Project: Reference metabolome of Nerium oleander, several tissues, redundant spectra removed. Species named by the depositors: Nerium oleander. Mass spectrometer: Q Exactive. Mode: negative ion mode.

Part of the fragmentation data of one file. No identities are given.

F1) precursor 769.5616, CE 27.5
71.014:63 177.092:29 191.056:34 192.115:58 205.123:47 218.094:28 220.147:447 221.155:999 236.105:679 293.176:474

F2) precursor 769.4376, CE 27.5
59.014:32 71.014:24 83.050:52 89.024:21 101.024:21 163.113:40 165.128:28 209.118:999 227.129:83 253.093:64 277.217:474

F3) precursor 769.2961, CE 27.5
78.959:83 96.960:999

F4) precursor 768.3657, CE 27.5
61.988:999 191.056:20

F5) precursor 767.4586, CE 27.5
59.014:174 61.988:50 80.965:38 183.139:74 211.134:999 253.093:69 277.217:529 447.223:56

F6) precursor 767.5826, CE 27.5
171.103:79 191.056:26 277.217:113 295.228:345 471.348:999 472.349:51

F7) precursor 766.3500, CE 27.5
61.988:999 116.929:32

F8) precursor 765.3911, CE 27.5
59.014:21 83.050:45 101.024:21 163.113:42 165.128:21 209.118:999 227.129:116 253.093:50 445.207:31

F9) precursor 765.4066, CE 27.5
59.014:999 61.988:20 116.928:20 191.056:57 499.345:21

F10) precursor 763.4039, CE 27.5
59.014:999 92.108:829 108.112:185 145.817:141 191.057:280 209.118:210 243.197:634 249.185:251 550.919:165

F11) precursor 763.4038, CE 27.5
80.965:938 108.027:681 181.088:999 193.975:704 209.754:669

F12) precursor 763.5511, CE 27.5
121.102:37 185.118:42 191.056:28 291.197:376 453.337:64 471.348:999 472.353:34
